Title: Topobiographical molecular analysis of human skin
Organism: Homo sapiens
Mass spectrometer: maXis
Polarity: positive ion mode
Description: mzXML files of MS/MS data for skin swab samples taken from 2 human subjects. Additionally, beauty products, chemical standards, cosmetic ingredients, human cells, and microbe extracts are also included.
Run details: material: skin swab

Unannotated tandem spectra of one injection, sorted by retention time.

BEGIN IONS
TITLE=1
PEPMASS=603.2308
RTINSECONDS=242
261.107 17
262.112 6
365.134 100
366.138 24
END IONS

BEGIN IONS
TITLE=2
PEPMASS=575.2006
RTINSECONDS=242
160.987 6
179.002 6
261.106 47
262.109 10
336.189 5
337.101 100
337.199 11
338.104 21
339.103 12
340.069 7
341.073 5
357.134 5
358.077 11
365.135 7
END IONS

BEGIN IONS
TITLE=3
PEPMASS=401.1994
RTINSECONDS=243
125.091 52
139.074 49
163.072 35
164.076 34
193.085 34
213.109 100
214.116 52
221.055 38
227.128 90
256.123 39
266.078 38
282.127 35
383.207 58
399.303 39
END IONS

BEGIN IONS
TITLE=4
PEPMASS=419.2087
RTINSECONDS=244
157.083 12
189.114 9
213.110 59
214.114 14
227.127 53
228.128 14
231.120 28
245.135 42
246.143 10
261.109 8
383.204 32
384.211 12
401.216 100
402.218 19
END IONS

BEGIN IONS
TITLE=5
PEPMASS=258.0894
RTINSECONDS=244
105.032 16
117.089 11
163.074 100
164.077 10
197.080 5
239.126 72
240.129 17
END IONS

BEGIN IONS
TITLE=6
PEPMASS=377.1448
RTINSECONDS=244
105.032 7
160.986 4
179.001 6
197.010 6
197.083 6
258.099 100
259.102 14
260.093 4
277.069 9
295.082 5
END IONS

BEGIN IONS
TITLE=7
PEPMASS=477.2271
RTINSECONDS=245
105.032 44
106.033 8
117.089 13
163.073 100
164.076 10
213.112 12
227.120 10
231.130 11
239.125 81
240.127 11
245.137 9
457.243 8
459.252 11
475.262 8
END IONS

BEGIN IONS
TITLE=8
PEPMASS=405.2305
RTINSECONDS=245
105.031 12
107.085 13
171.100 28
189.108 16
199.126 11
217.142 78
218.145 15
227.125 44
228.130 11
245.136 89
246.141 16
369.225 69
387.234 100
388.238 12
END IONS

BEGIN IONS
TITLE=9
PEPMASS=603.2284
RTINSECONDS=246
261.107 32
262.105 5
365.134 100
366.135 31
367.134 8
END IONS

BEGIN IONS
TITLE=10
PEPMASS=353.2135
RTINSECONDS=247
105.032 20
115.083 18
156.098 17
159.124 25
163.104 19
201.112 21
233.195 17
243.200 18
257.247 17
302.149 17
317.203 18
334.230 17
350.195 17
351.212 100
END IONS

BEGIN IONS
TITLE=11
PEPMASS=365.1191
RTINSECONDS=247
97.064 77
106.036 73
117.069 83
134.064 77
147.118 80
149.022 77
151.024 77
191.153 87
212.137 83
222.106 87
227.069 80
243.097 100
314.147 80
363.204 97
END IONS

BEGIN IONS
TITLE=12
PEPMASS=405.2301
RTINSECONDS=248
125.093 5
171.098 11
189.110 5
217.142 19
227.125 16
245.135 25
369.226 22
370.231 7
387.236 100
388.237 19
389.239 5
END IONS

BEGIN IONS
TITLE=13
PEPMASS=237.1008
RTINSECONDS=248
105.031 60
105.069 5
106.036 4
115.072 4
121.100 5
125.023 4
151.034 4
156.087 5
163.074 100
164.077 14
187.984 5
227.111 4
235.096 5
235.127 5
END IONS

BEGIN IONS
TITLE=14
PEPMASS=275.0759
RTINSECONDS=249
105.031 36
113.091 33
125.099 36
133.095 100
137.093 33
163.134 35
178.083 35
211.130 41
219.108 38
231.083 38
231.936 44
249.127 42
255.128 38
273.212 39
END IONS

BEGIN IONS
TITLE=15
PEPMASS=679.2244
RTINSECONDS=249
135.082 11
142.069 6
162.072 8
169.084 6
261.112 7
323.955 7
337.104 58
338.107 20
365.133 100
366.138 17
367.135 12
428.102 8
478.301 8
677.292 7
END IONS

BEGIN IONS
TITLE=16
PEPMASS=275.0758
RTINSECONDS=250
108.031 53
110.970 49
124.076 62
141.090 94
143.095 60
149.059 53
157.017 47
159.114 100
173.042 47
195.041 55
208.955 47
211.978 47
257.250 55
273.107 49
END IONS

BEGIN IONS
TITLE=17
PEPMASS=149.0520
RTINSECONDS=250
94.036 22
105.032 100
106.031 22
122.014 27
128.987 22
144.110 27
END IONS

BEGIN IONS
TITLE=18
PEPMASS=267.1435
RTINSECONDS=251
127.111 67
151.149 46
177.169 52
210.106 48
215.172 50
231.141 41
248.067 41
249.145 83
250.145 56
251.039 41
260.113 43
265.100 41
265.134 100
265.167 43
END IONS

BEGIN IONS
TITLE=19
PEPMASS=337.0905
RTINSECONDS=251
111.077 28
113.094 32
121.063 30
139.113 31
158.996 27
166.121 26
202.075 32
238.136 27
253.173 27
255.176 28
284.144 31
317.118 27
335.177 38
335.220 100
END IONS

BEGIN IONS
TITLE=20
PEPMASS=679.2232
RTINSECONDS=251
107.047 9
123.079 7
173.097 6
261.107 6
287.181 6
337.102 49
337.169 9
338.103 23
365.132 100
365.212 6
366.137 32
366.190 8
462.301 6
537.316 7
END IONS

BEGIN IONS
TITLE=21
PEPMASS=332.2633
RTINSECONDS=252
105.032 48
105.067 7
108.078 6
123.115 6
135.081 6
149.058 100
150.061 12
175.073 6
207.094 7
277.208 7
283.106 7
314.264 11
315.195 6
315.269 8
END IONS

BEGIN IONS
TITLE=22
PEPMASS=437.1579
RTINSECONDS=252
105.069 12
145.102 11
201.039 9
201.111 12
235.126 13
253.138 11
295.152 11
317.134 17
318.131 9
377.150 100
378.159 17
401.224 11
435.159 14
435.270 35
END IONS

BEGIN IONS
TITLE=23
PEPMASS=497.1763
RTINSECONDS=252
117.068 8
161.061 8
163.077 7
168.100 7
195.063 7
245.156 7
259.091 86
260.094 18
261.108 100
315.226 8
437.168 11
461.331 8
495.220 11
495.292 7
END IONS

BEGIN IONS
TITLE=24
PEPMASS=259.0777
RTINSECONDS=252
106.034 93
109.104 96
129.068 82
145.117 93
163.074 89
164.079 100
173.099 78
200.101 96
210.149 96
217.077 78
220.137 78
225.147 82
248.089 96
256.257 78
END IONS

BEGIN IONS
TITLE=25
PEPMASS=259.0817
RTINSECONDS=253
137.054 58
140.055 45
145.066 44
163.074 55
164.077 100
175.069 44
177.077 50
225.147 61
226.088 45
247.082 44
257.248 52
END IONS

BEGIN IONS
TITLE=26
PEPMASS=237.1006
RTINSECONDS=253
97.064 12
105.032 71
105.067 5
115.073 25
121.097 4
122.076 5
125.098 6
163.074 100
164.075 11
165.092 5
191.057 5
207.054 5
218.085 5
227.067 5
END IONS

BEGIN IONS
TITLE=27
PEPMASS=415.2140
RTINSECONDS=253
125.095 20
171.099 22
185.122 12
189.110 42
227.124 100
228.134 34
259.090 22
261.107 30
261.156 12
291.028 12
295.116 11
316.198 11
348.100 12
397.221 30
END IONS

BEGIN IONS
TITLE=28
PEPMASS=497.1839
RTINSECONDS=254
259.092 100
260.098 16
261.106 50
262.110 7
337.110 5
437.177 4
495.183 4
495.228 4
END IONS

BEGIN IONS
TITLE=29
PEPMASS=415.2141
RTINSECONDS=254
93.067 15
107.086 23
167.106 15
171.100 46
175.114 15
189.111 64
227.124 100
228.131 14
245.133 16
261.109 62
377.224 15
397.220 42
398.221 18
413.204 15
END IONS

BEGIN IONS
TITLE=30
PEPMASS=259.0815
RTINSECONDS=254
113.058 59
119.080 56
125.095 59
137.091 72
163.072 72
164.077 100
166.052 74
177.090 64
183.063 69
191.060 56
226.076 64
240.101 59
245.088 77
250.736 56
END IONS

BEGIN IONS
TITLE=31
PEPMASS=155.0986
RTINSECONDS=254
95.047 10
95.085 8
99.043 4
107.084 5
109.064 5
109.099 100
110.103 15
119.084 5
137.094 25
END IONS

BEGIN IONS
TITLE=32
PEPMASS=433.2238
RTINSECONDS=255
110.138 9
155.063 8
171.097 8
189.107 11
227.124 50
228.127 15
245.135 100
246.140 13
259.152 9
397.219 33
398.233 9
415.228 62
416.238 13
417.239 10
END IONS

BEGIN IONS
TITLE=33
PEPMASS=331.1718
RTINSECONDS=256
105.032 34
105.070 5
107.047 11
127.106 8
133.099 5
149.058 100
150.061 16
158.005 6
177.089 18
195.093 5
199.177 6
226.216 18
233.128 7
249.181 5
END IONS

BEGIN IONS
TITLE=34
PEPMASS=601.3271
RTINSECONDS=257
107.047 9
108.051 9
183.101 5
231.114 5
261.107 23
265.110 8
283.166 11
284.174 10
365.133 100
366.138 30
471.196 8
508.294 6
545.375 6
599.322 7
END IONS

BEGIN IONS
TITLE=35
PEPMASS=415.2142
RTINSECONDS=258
125.094 34
171.099 41
177.088 7
189.110 37
193.124 6
223.162 6
227.125 100
228.127 8
235.129 7
261.108 11
381.220 6
397.220 33
398.219 13
401.218 12
END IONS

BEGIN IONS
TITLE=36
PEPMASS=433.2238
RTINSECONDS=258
125.096 4
171.100 7
189.110 6
227.125 74
228.129 9
245.136 53
246.139 7
397.219 25
398.221 5
415.229 100
416.233 23
END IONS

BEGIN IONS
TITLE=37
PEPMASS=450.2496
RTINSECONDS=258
107.083 5
125.094 9
189.112 6
217.062 4
227.126 74
228.124 7
245.135 43
246.137 10
263.150 4
397.221 31
398.226 9
415.231 100
416.233 22
447.278 6
END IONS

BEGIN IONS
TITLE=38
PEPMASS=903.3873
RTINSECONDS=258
134.064 9
227.058 26
228.057 13
245.066 32
255.049 9
263.075 23
283.080 13
301.093 17
302.094 14
319.103 15
361.869 9
471.187 100
472.190 34
889.804 9
END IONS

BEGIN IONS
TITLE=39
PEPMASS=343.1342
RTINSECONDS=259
105.031 35
106.038 7
163.073 100
164.076 19
249.177 6
325.204 4
END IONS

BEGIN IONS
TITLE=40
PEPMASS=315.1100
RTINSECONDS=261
102.089 6
105.032 33
106.032 9
107.048 15
107.083 5
149.058 100
150.060 21
158.105 5
177.090 30
236.115 5
247.176 5
279.195 5
313.087 5
313.152 7
END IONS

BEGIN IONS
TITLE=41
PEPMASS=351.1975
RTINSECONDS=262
135.054 26
138.130 27
163.074 26
183.100 25
185.119 27
193.094 25
195.093 34
209.116 27
220.178 27
232.182 27
233.113 29
334.165 31
348.657 27
349.194 100
END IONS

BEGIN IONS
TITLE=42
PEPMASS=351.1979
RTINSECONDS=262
106.032 40
121.065 38
128.061 37
151.115 42
181.121 37
202.109 38
203.037 45
219.100 38
225.108 38
264.214 38
303.176 38
339.676 43
349.197 100
349.675 40
END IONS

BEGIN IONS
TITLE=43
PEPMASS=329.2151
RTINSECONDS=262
91.053 16
105.033 39
139.112 28
149.057 100
155.101 13
167.106 13
211.131 15
261.104 26
263.139 9
275.194 12
293.209 25
295.186 11
311.221 11
327.076 11
END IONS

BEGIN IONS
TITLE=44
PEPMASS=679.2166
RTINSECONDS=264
337.103 66
338.100 9
339.207 5
351.211 14
353.228 4
365.134 100
366.136 18
367.140 5
387.841 4
457.254 5
END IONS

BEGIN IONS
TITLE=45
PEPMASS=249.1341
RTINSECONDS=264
119.086 18
121.096 21
135.082 21
139.003 18
153.073 16
156.114 17
161.056 18
171.113 21
215.151 17
220.060 19
231.056 18
231.099 17
232.130 18
247.127 100
END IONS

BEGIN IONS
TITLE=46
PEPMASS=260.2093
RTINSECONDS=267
106.085 100
107.089 6
117.088 5
121.101 6
125.061 6
130.046 6
158.040 7
161.140 10
187.142 6
199.168 67
223.171 7
225.177 6
235.115 7
258.256 7
END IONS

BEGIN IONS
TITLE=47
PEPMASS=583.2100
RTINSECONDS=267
95.048 54
97.068 54
109.062 58
142.072 56
144.093 58
261.109 50
267.155 100
269.041 52
338.105 56
523.213 78
531.283 58
581.279 78
581.309 66
581.365 70
END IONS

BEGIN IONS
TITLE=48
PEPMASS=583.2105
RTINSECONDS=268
142.079 67
163.076 87
173.091 59
275.123 57
280.186 59
337.103 100
363.216 57
365.127 72
403.009 63
409.211 54
523.221 59
525.210 54
530.234 63
563.339 67
END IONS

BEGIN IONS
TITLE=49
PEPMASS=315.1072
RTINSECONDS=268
105.031 43
106.042 5
109.106 5
123.076 6
149.058 100
159.083 5
177.091 16
178.089 8
209.111 5
251.102 5
254.716 5
260.713 6
313.158 7
313.219 5
END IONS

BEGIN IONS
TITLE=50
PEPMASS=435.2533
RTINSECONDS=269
105.033 33
135.924 33
148.962 39
194.114 33
197.123 44
227.117 34
229.150 36
233.079 36
281.179 44
317.203 36
387.214 34
417.199 41
432.420 34
433.258 100
END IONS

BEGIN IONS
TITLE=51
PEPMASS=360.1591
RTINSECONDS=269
105.032 34
163.073 100
164.076 12
265.074 4
END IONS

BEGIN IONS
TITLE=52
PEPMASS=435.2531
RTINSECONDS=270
133.099 24
139.008 24
143.086 25
163.074 39
205.116 24
218.103 27
229.143 63
241.118 24
245.133 37
303.027 24
318.096 30
399.230 27
432.242 33
433.251 100
END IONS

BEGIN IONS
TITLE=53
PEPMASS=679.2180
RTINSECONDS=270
169.100 5
173.128 5
183.100 5
203.034 5
337.102 56
338.104 10
339.107 5
365.133 100
366.136 32
367.143 10
431.705 5
548.662 6
645.734 5
677.300 7
END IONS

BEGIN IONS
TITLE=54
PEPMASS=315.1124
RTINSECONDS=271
105.032 47
107.037 5
149.057 100
150.062 8
160.119 5
164.106 7
177.088 9
184.130 5
199.093 5
210.161 5
240.168 6
277.203 9
301.092 5
313.159 17
END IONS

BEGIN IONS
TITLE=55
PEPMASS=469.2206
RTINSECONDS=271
133.099 42
153.087 42
171.096 39
189.090 40
193.076 42
225.108 58
233.077 70
261.106 100
262.107 40
283.149 48
305.156 39
353.219 40
435.268 43
451.227 46
END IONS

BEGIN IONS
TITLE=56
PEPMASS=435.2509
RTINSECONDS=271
113.030 38
171.031 39
225.102 36
229.142 35
231.120 35
231.174 35
243.122 35
245.137 100
294.199 35
399.225 51
401.247 56
418.253 38
433.210 42
433.256 93
END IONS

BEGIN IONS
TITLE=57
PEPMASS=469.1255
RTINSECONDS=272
149.061 27
175.148 44
227.096 27
238.087 28
261.104 70
267.159 38
293.210 28
333.203 30
391.317 28
415.199 27
415.250 28
431.264 37
466.238 100
467.259 64
END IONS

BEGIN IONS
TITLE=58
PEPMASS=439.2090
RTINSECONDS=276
95.049 39
101.063 39
105.031 36
167.107 42
223.132 37
233.081 60
304.670 36
306.175 34
319.096 34
334.161 36
363.164 34
436.272 54
437.209 54
437.242 100
END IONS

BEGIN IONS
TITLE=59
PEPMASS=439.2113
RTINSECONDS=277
151.117 32
177.085 35
217.050 31
235.127 33
242.070 31
247.145 39
249.165 32
263.248 33
282.127 32
291.147 35
317.103 35
414.266 33
436.275 100
437.264 44
END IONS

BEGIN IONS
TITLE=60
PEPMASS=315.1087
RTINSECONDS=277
105.032 48
127.075 5
149.058 100
150.061 7
168.106 5
177.088 15
178.094 7
185.151 5
189.043 5
190.967 5
202.117 5
227.066 6
263.200 5
313.160 17
END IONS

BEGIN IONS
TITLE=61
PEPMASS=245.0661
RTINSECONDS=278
105.032 77
125.090 100
142.091 74
149.090 74
153.093 74
163.076 81
164.078 71
186.070 74
191.178 87
214.055 81
214.131 84
224.119 74
227.165 71
228.164 71
END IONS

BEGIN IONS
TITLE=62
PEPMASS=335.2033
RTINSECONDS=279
95.049 32
106.031 65
107.080 24
133.097 26
149.056 87
150.062 100
155.040 27
162.105 26
167.068 25
247.123 24
257.110 25
292.111 27
333.161 49
333.209 25
END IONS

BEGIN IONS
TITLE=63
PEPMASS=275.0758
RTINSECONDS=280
100.088 47
105.031 100
119.048 41
142.081 45
143.112 45
149.099 47
149.130 48
155.105 41
163.074 79
165.093 43
197.098 41
206.982 41
235.087 45
268.125 50
END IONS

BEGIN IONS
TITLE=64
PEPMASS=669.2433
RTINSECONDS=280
107.047 76
117.074 76
128.061 73
135.082 84
141.069 100
161.094 68
244.138 76
265.174 68
353.189 87
365.128 81
369.159 84
371.194 73
435.267 70
441.304 78
END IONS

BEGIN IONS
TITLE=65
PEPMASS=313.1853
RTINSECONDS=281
91.055 6
99.080 7
105.031 26
111.121 6
143.107 10
149.058 100
167.107 7
175.156 6
177.091 19
195.061 6
245.080 7
279.193 25
281.146 7
289.135 9
END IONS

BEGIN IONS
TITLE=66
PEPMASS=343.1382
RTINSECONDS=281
105.032 34
106.035 6
163.074 100
164.077 10
240.230 12
289.178 7
341.191 7
END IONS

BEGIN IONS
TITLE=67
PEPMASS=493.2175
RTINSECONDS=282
109.097 39
163.142 35
184.065 53
235.130 50
245.145 43
321.202 49
344.172 36
436.323 40
437.240 47
455.170 60
473.293 60
475.307 60
491.262 42
491.296 100
END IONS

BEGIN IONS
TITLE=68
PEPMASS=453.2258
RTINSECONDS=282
119.080 61
137.095 35
190.121 42
209.146 41
227.128 51
235.136 35
266.147 32
285.276 32
295.208 32
310.174 42
354.693 39
369.234 36
439.288 35
451.265 100
END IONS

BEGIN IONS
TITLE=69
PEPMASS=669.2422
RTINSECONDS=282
114.107 56
121.063 89
128.060 60
131.088 82
141.066 100
154.079 67
155.080 60
205.122 96
245.137 60
309.144 64
355.206 80
367.130 62
385.167 58
487.133 60
END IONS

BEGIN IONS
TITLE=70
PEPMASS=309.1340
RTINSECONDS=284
107.047 41
115.052 36
133.064 43
135.081 39
137.058 64
161.057 47
162.064 76
163.073 52
229.085 65
235.071 100
255.098 67
267.099 61
275.197 39
277.116 46
END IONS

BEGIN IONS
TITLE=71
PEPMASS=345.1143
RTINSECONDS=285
105.032 43
106.033 6
109.058 4
123.042 5
127.104 5
163.073 100
164.077 8
192.106 5
219.138 4
259.113 4
311.222 4
END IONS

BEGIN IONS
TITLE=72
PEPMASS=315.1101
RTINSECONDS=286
105.031 30
123.037 5
143.086 5
149.058 100
150.063 9
161.135 5
177.089 20
178.094 13
179.105 5
208.131 7
228.988 5
295.191 5
306.143 5
313.155 14
END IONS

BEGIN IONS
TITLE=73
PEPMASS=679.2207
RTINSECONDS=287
227.128 6
337.101 63
338.104 16
365.132 100
366.138 30
367.143 6
END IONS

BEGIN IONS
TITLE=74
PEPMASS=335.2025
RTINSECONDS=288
105.030 39
106.036 46
147.126 32
149.059 100
150.062 70
151.139 32
165.047 33
191.033 33
199.149 32
208.188 32
248.033 34
279.231 43
316.286 50
333.196 39
END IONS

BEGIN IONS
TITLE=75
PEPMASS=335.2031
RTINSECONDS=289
105.032 25
107.088 20
149.057 73
150.060 100
151.061 27
192.089 17
225.129 19
226.091 18
232.179 16
235.133 16
263.078 17
324.150 18
333.163 29
333.199 56
END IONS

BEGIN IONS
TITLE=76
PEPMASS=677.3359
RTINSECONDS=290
119.085 5
163.071 5
171.109 4
288.293 4
335.215 30
336.218 5
337.102 27
338.103 10
365.132 100
366.137 17
438.198 5
674.428 5
675.395 4
END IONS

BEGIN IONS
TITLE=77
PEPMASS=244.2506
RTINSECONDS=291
105.063 48
107.082 95
127.077 43
131.105 59
132.992 68
150.131 48
156.072 50
167.122 52
169.081 43
173.097 50
182.999 45
209.151 48
216.056 57
226.246 100
END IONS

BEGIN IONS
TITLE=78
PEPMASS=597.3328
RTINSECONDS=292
95.046 41
145.107 41
178.004 41
209.153 48
211.103 43
229.165 46
233.070 43
267.186 41
303.114 52
344.087 41
371.750 41
413.211 51
562.378 52
595.350 100
END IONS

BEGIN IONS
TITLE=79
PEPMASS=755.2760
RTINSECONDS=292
117.069 70
145.100 63
169.095 54
194.103 70
195.114 70
197.112 52
306.923 50
365.133 57
415.240 54
515.223 63
751.455 63
753.200 52
753.292 56
753.364 100
END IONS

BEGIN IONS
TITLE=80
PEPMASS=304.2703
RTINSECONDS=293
98.987 43
104.061 47
122.080 100
153.093 53
165.126 41
193.998 41
207.100 41
228.095 45
231.168 41
249.177 41
256.263 74
263.155 47
285.271 47
298.167 55
END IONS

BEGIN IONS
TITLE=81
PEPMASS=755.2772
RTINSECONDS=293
115.049 74
131.082 100
195.112 72
251.165 74
253.155 79
297.157 74
337.109 79
365.131 68
455.201 79
472.773 60
516.982 62
543.287 64
619.359 68
751.360 64
END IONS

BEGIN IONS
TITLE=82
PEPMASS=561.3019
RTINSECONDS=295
213.110 34
227.125 36
231.123 23
245.135 32
261.106 24
355.210 35
369.226 25
373.219 100
387.235 65
401.214 54
415.235 31
525.304 64
543.315 93
544.313 37
END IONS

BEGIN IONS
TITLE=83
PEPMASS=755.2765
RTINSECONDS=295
109.060 81
117.067 87
129.067 91
154.071 72
167.086 77
169.099 70
195.117 77
235.127 96
253.159 100
337.102 85
365.130 83
455.210 81
515.213 72
614.289 77
END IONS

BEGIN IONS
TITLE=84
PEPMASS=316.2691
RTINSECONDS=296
105.032 24
121.061 5
125.094 5
149.058 100
150.061 10
171.099 6
177.089 8
189.109 5
280.263 17
281.268 6
298.272 23
299.273 6
END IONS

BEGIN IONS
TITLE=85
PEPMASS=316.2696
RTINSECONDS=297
105.031 21
149.058 100
150.063 7
177.089 10
183.133 7
245.223 5
262.251 8
280.259 17
281.261 12
298.272 20
END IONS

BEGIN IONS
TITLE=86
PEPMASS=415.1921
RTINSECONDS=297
107.082 5
111.042 7
117.070 6
119.084 100
120.086 13
127.001 4
129.051 5
133.064 5
135.076 30
143.107 4
149.054 5
281.134 6
321.156 5
383.238 5
END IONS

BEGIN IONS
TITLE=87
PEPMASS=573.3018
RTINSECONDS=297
227.128 26
243.117 20
257.184 15
261.109 55
337.101 100
338.104 32
365.134 52
385.226 22
413.212 45
414.219 16
553.320 15
555.313 40
556.320 22
573.306 20
END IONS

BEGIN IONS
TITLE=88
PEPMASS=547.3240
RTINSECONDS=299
125.094 22
217.140 16
227.126 24
245.137 27
337.098 16
359.238 48
360.242 18
369.222 24
370.225 17
387.236 100
388.241 26
511.324 22
529.333 70
530.340 18
END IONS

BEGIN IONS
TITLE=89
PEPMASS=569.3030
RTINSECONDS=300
193.119 50
261.111 100
307.191 45
319.011 61
333.167 45
337.096 66
397.220 50
471.162 50
510.493 46
549.366 59
553.289 57
567.268 54
567.318 59
567.374 87
END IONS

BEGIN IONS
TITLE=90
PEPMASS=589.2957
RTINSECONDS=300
125.094 10
213.109 23
227.126 47
383.204 51
397.220 22
401.214 100
402.217 17
415.230 42
416.234 16
535.288 11
553.299 61
554.301 15
571.307 55
572.312 16
END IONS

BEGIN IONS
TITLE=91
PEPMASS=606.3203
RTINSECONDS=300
125.095 21
213.109 26
227.124 37
365.133 47
366.138 36
383.208 41
397.219 20
401.213 83
402.219 32
415.227 46
553.297 52
571.307 100
572.314 50
589.323 27
END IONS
